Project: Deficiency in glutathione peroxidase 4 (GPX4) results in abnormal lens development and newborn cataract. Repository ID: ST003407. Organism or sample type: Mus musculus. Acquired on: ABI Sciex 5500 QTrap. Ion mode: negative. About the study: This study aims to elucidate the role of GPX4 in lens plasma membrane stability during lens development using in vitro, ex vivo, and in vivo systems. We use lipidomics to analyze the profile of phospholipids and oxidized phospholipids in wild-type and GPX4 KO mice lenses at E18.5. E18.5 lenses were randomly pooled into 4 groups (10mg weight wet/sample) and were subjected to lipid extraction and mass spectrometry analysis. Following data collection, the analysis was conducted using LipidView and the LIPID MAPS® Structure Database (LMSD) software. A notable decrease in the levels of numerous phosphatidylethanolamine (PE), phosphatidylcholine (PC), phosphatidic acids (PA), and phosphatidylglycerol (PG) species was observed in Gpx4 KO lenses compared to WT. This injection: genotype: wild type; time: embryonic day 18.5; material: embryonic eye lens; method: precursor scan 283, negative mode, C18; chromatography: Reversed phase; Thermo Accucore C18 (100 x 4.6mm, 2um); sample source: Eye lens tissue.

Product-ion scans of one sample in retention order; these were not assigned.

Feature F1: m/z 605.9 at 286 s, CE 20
172.1 129; 227.0 145; 305.0 226; 307.1 145; 309.0 145; 316.1 185; 328.9 322; 333.9 137; 336.0 121; 360.1 210; 362.0 185; 382.0 153; 401.9 435; 406.0 169; 422.1 121; 439.9 419; 441.9 121; 458.0 121; 465.9 137; 470.1 145; 473.1 177; 481.9 185; 486.4 121; 505.9 218; 545.9 218; 565.9 330; 585.9 274; 605.9 999

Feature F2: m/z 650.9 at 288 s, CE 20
319.0 112; 325.1 137; 341.0 228; 393.1 307; 395.0 141; 398.9 153; 406.9 199; 422.9 133; 426.9 299; 440.9 232; 442.9 178; 446.9 220; 448.9 116; 462.9 149; 466.9 431; 473.2 614; 474.2 153; 475.4 170; 485.0 232; 486.9 249; 502.8 120; 510.9 158; 550.9 129; 570.9 265; 590.8 361; 611.0 315; 631.0 294; 650.9 999

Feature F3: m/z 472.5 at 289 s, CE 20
156.1 100; 172.1 999; 299.2 66

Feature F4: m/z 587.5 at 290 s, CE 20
256.3 999; 299.3 533; 312.0 200; 408.9 200; 412.9 200; 415.9 466; 447.0 599; 462.9 200; 526.9 333; 527.4 133; 587.8 733

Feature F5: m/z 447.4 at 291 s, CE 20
169.0 61; 183.1 72; 214.2 126; 225.0 105; 283.0 132; 291.0 61; 299.1 311; 303.0 339; 307.0 69; 314.9 67; 317.0 88; 321.0 116; 323.0 174; 327.0 84; 338.9 78; 340.9 55; 343.0 124; 347.0 111; 357.2 88; 359.1 250; 366.9 181; 386.9 72; 401.1 143; 403.2 208; 406.9 162; 426.9 88; 429.0 74; 447.1 999

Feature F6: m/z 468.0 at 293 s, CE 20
163.1 56; 172.1 188; 194.1 96; 215.1 71; 231.0 183; 295.2 76; 300.3 84; 304.0 86; 306.0 84; 320.0 71; 324.0 193; 341.9 91; 343.0 51; 344.0 140; 362.0 61; 363.0 185; 364.0 155; 380.0 61; 388.0 122; 397.1 76; 404.0 51; 407.9 200; 422.1 66; 424.0 91; 427.9 155; 447.9 119; 449.9 86; 468.0 999

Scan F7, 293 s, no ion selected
480.2 21; 489.4 999; 662.8 174; 676.8 27; 705.2 22

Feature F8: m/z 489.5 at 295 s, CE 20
283.1 999; 489.2 156

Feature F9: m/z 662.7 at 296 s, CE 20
283.1 999; 284.1 57; 321.0 89; 354.9 30; 361.0 26; 376.9 57; 378.9 49; 385.0 45; 388.9 26; 395.0 26; 407.2 51; 411.0 38; 418.9 34; 430.8 66; 458.9 55; 460.9 30; 474.9 111; 478.9 94; 489.1 34; 489.2 64; 498.9 51; 538.9 28; 562.8 30; 582.9 34; 603.0 34; 622.9 47; 642.8 62; 662.8 164

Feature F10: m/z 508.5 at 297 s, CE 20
263.0 164; 281.1 120; 283.3 870; 299.1 183; 301.0 120; 302.1 118; 305.0 93; 315.0 120; 318.9 104; 323.0 85; 324.9 126; 344.9 194; 356.9 110; 361.0 126; 364.9 244; 377.0 189; 384.9 183; 389.0 129; 391.0 104; 404.9 197; 408.9 167; 428.9 315; 448.9 309; 464.9 93; 468.9 167; 488.9 252; 508.2 211; 508.9 999

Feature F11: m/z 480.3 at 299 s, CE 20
224.1 24; 255.2 999; 255.7 37; 281.2 69; 282.3 37; 283.3 206; 299.2 177; 300.2 334; 300.7 22; 459.9 20; 480.2 231

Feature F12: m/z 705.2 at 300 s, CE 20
299.2 999; 560.9 20; 584.9 24; 604.9 24; 664.9 20; 704.9 52
